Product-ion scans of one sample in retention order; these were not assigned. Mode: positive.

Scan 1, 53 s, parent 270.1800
"mass/charge","Rel. Int."
"70.0361","5"
"84.0538","2"
"86.0693","5"
"98.0342","28"
"99.0368","2"
"110.0350","2"
"112.0638","1"
"113.0822","5"
"127.0640","2"
"130.9779","5"
"136.0395","1"
"137.0510","2"
"138.1058","13"
"141.0809","13"
"148.9923","3"
"155.0611","2"
"165.1172","3"
"166.1028","13"
"169.0770","2"
"182.1476","3"
"183.1317","79"
"184.1347","6"
"209.1151","2"
"210.1430","2"
"211.1281","100"
"212.1307","10"
"253.1531","4"
"270.1791","9"

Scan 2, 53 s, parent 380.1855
"mass/charge","Rel. Int."
"70.0348","3"
"83.0328","5"
"84.0156","3"
"84.0543","5"
"86.0698","7"
"95.0345","5"
"98.9492","3"
"110.0468","60"
"111.0486","6"
"136.0560","7"
"156.0563","100"
"169.0773","4"
"171.0565","4"
"173.1101","7"
"185.0363","3"
"197.1115","16"
"211.1280","7"
"212.1259","3"
"235.1408","3"
"269.1468","3"
"344.1537","3"
"378.2019","4"
"380.1809","10"

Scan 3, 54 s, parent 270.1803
"mass/charge","Rel. Int."
"70.0369","3"
"86.0692","5"
"98.0344","25"
"110.0366","4"
"112.0610","1"
"113.0107","2"
"113.0827","6"
"120.0558","1"
"127.0646","3"
"130.9793","4"
"138.1062","9"
"139.1123","2"
"141.0806","15"
"148.9915","3"
"155.0611","3"
"165.1191","2"
"166.1032","12"
"167.1085","1"
"182.1446","2"
"183.1311","68"
"184.1336","6"
"210.1415","2"
"211.1278","100"
"212.1317","9"
"213.1375","1"
"225.1545","2"
"253.1527","3"
"270.1802","15"

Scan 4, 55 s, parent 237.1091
"mass/charge","Rel. Int."
"84.0554","4"
"90.9212","5"
"98.9500","35"
"101.9135","4"
"103.0299","8"
"107.0237","3"
"116.9385","7"
"116.9634","8"
"120.0573","100"
"120.9857","5"
"121.0602","9"
"130.9809","5"
"132.9367","5"
"134.9514","7"
"134.9768","4"
"146.9529","10"
"147.0037","11"
"148.9904","4"
"150.9496","8"
"159.0029","10"
"164.9646","30"
"166.0666","5"
"177.0153","3"

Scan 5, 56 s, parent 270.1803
"mass/charge","Rel. Int."
"70.0361","3"
"84.0534","3"
"85.0133","2"
"86.0696","7"
"98.0342","27"
"110.0360","5"
"112.0630","3"
"113.0827","8"
"127.0646","2"
"130.9793","2"
"138.1052","15"
"139.1103","2"
"141.0806","17"
"148.9930","2"
"155.0626","3"
"165.1169","2"
"166.1033","16"
"167.1042","2"
"176.9892","2"
"182.1463","3"
"183.1311","80"
"184.1340","8"
"210.1418","2"
"211.1280","100"
"212.1319","10"
"213.1332","2"
"253.1533","3"
"270.1799","16"

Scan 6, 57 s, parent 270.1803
"mass/charge","Rel. Int."
"70.0364","2"
"84.0537","2"
"85.0123","2"
"86.0682","5"
"98.0343","35"
"110.0360","7"
"112.0636","3"
"113.0830","9"
"130.9787","3"
"138.1067","13"
"139.1091","1"
"141.0807","17"
"142.0839","2"
"148.9913","4"
"155.0607","2"
"165.1202","3"
"166.1031","17"
"167.0005","2"
"167.1079","2"
"182.1479","3"
"183.1313","88"
"184.1339","6"
"210.1463","2"
"211.1281","100"
"212.1328","7"
"225.1555","3"
"253.1525","4"
"270.1802","17"

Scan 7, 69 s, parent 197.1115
"mass/charge","Rel. Int."
"70.0362","38"
"70.9280","10"
"72.0524","8"
"72.9093","14"
"92.9943","11"
"98.0349","40"
"98.9497","31"
"100.0492","6"
"111.9602","9"
"112.0042","15"
"116.9609","10"
"118.9828","5"
"120.9836","7"
"124.0901","52"
"124.9968","18"
"132.9364","32"
"136.9969","9"
"141.1182","10"
"142.9315","10"
"150.9483","21"
"153.0447","16"
"154.0537","100"
"155.0096","5"
"155.9530","9"
"168.9594","9"
"169.1140","24"
"195.0966","9"
"197.1112","22"

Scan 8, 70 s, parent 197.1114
"mass/charge","Rel. Int."
"70.0364","51"
"70.9297","7"
"72.0525","9"
"72.9080","10"
"90.9204","5"
"92.9949","6"
"98.0342","28"
"98.9499","30"
"100.0510","18"
"112.0041","13"
"116.9630","8"
"120.0577","4"
"124.0893","44"
"124.9964","25"
"130.9790","7"
"132.9362","27"
"136.9974","9"
"137.0500","5"
"141.0050","5"
"141.1173","13"
"142.9324","4"
"150.9481","27"
"153.0457","26"
"154.0537","100"
"155.0578","5"
"168.9597","4"
"169.1138","25"
"197.1116","23"

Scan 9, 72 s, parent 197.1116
"mass/charge","Rel. Int."
"70.0357","58"
"70.9296","6"
"72.0516","13"
"72.9077","15"
"98.0342","44"
"98.9493","34"
"100.0496","20"
"106.9823","6"
"112.0034","10"
"114.9234","7"
"116.9615","21"
"124.0890","69"
"124.9966","16"
"126.0544","6"
"132.9364","31"
"134.9721","8"
"136.9973","9"
"137.0493","12"
"141.1201","13"
"150.9483","47"
"152.0857","9"
"153.0465","33"
"154.0535","100"
"155.0574","14"
"155.9540","15"
"169.1139","37"
"180.0853","6"
"197.1115","25"

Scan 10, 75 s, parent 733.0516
"mass/charge","Rel. Int."
"98.9483","1"
"112.9693","2"
"115.0128","5"
"130.9791","38"
"131.9827","3"
"148.9911","36"
"149.9922","2"
"167.0038","17"
"223.0349","6"
"347.9941","3"
"376.4275","2"
"376.7065","3"
"377.0088","44"
"377.6862","1"
"386.0152","16"
"397.0225","5"
"602.0167","11"
"622.0273","100"
"623.0330","14"
"624.0310","2"
"641.0067","3"
"644.0103","77"
"645.0195","8"
"677.9836","3"
"697.9910","2"

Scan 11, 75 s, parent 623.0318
"mass/charge","Rel. Int."
"125.9685","4"
"269.9243","5"
"287.9366","4"
"289.9319","8"
"290.9163","5"
"291.9270","4"
"311.9366","4"
"329.9494","4"
"331.9447","12"
"333.9403","4"
"351.9514","9"
"353.9481","5"
"373.9565","5"
"391.9674","4"
"393.9645","26"
"395.9605","5"
"413.9701","15"
"415.9670","15"
"455.9828","21"
"457.9776","6"
"475.9893","24"
"477.9851","40"
"478.9845","4"
"540.0037","100"
"541.0074","9"
"558.0156","33"
"623.0315","87"

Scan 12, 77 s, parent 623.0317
"mass/charge","Rel. Int."
"125.9684","4"
"269.9245","5"
"287.9362","4"
"289.9316","8"
"290.9156","4"
"291.9284","4"
"311.9371","4"
"329.9492","4"
"331.9442","13"
"333.9399","4"
"351.9514","10"
"353.9475","5"
"373.9562","5"
"393.9638","24"
"395.9605","5"
"413.9709","15"
"415.9660","14"
"455.9828","22"
"457.9781","7"
"475.9891","25"
"477.9851","39"
"540.0038","100"
"541.0062","9"
"558.0150","33"
"559.0171","4"
"623.0312","87"

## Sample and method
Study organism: Skin microbe isolates
Instrument: impact HD
Setting: human skin isolate
Medium: TSB
Extract: SPE HLB, 100% MeOH elution
Material: culture extract of skin isolate
Dataset: Human Skin Microbiome Isolates
